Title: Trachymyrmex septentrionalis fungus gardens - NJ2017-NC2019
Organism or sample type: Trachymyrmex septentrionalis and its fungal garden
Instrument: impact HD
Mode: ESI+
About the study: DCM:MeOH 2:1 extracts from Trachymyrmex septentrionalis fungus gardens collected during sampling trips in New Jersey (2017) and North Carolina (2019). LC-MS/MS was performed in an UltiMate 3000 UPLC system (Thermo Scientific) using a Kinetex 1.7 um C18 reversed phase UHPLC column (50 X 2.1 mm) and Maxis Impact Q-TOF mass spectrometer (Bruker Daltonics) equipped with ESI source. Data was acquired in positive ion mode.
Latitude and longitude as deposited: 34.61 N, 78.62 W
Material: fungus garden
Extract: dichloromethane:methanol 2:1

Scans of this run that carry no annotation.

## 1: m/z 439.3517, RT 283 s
95.0562:28 107.0580:23 109.0739:31 119.0594:22 121.0751:32 123.0911:20
133.0772:27 135.0926:38 137.1084:22 147.0939:26 149.1099:58 161.1106:16
163.1270:18 175.1281:14 189.1450:62 191.1606:45 201.1460:37 203.1620:100
204.1655:15 205.1774:55 215.1629:26 261.1716:14

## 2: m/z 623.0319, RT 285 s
269.9242:4 287.9350:4 289.9315:6 290.9153:5 291.9282:5 317.2014:4
331.9445:12 333.9403:4 351.9514:9 373.9586:4 393.9645:22 395.9592:5
413.9700:15 415.9649:13 455.9813:21 457.9793:6 475.9886:19 477.9861:41
540.0041:93 541.0057:8 558.0153:32 623.0312:100

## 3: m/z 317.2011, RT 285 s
105.0421:15 107.0578:14 121.0753:15 123.0910:18 131.0611:17 133.0768:34
143.0623:16 145.0782:15 147.0938:15 149.0735:33 155.0634:100 156.0674:13
159.0954:19 163.0906:19 169.0807:19 183.0977:19 197.1144:42 211.1312:54
243.1958:16 253.1811:33 271.1926:23 317.2007:27

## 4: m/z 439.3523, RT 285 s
95.0564:32 107.0580:24 109.0739:26 119.0596:23 121.0753:27 123.0910:22
133.0768:26 135.0928:38 137.1086:23 147.0942:25 149.1099:54 161.1115:18
163.1268:17 175.1283:19 189.1449:55 191.1611:42 201.1462:44 203.1617:100
204.1655:18 205.1776:53 215.1636:23 261.1724:14

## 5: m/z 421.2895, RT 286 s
81.0390:4 83.0565:2 95.0561:9 97.0721:3 109.0736:9 119.0235:7
123.0913:4 137.1071:3 147.0212:100 148.0247:13 165.0336:22 166.0377:4

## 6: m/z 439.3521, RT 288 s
93.0407:16 95.0564:32 107.0583:28 109.0741:31 119.0592:25 121.0750:28
123.0911:24 133.0773:28 135.0926:46 137.1085:24 147.0945:34 149.1099:56
161.1108:23 177.0709:16 189.1451:63 191.1606:51 201.1464:45 203.1620:100
204.1650:17 205.1773:50 215.1628:27 439.3510:15

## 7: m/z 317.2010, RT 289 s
107.0579:21 123.0913:13 133.0767:20 135.0926:13 145.0782:15 147.0576:14
147.0938:18 149.0733:72 155.0636:25 159.0950:21 161.1109:16 163.0905:44
171.0960:14 173.1117:15 187.0925:44 189.1083:19 197.1141:33 211.1308:22
215.1261:36 253.1809:43 271.1923:45 317.2006:100

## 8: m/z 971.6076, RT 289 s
321.1726:29 322.1758:6 339.1839:100 340.1873:22 341.1910:3 655.3971:5
656.3997:2

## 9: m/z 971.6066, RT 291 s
317.2058:2 321.1718:35 322.1780:6 339.1843:100 340.1870:25 341.1929:3
357.1972:3 641.4036:5 655.3915:3

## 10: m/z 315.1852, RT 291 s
117.0436:3 129.0452:3 131.0609:7 143.0625:3 145.0417:9 147.0575:9
149.0734:4 157.0427:6 159.0956:3 171.0600:12 171.0955:3 173.0758:4
187.0927:100 188.0963:11 197.1146:3 199.0936:15 209.1154:6 213.1106:14
227.1268:8 253.1807:3 269.1772:6 315.1846:15

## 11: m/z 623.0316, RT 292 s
187.0927:5 269.9247:4 289.9304:5 290.9174:4 311.9373:4 315.1851:19
331.9446:8 351.9518:8 353.9493:5 393.9648:18 413.9720:11 415.9672:13
455.9830:15 457.9815:5 475.9900:18 477.9860:35 540.0048:88 541.0071:9
558.0153:28 559.0178:4 623.0322:100

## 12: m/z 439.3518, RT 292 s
95.0563:11 107.0579:12 109.0739:11 119.0597:15 121.0751:13 133.0765:17
135.0935:13 147.0943:19 149.1101:12 161.1113:11 163.1266:15 167.0867:7
175.1280:9 177.1439:7 189.1451:43 190.1475:7 191.1613:61 192.1645:11
203.1620:100 204.1658:16 205.1772:17 249.1710:12
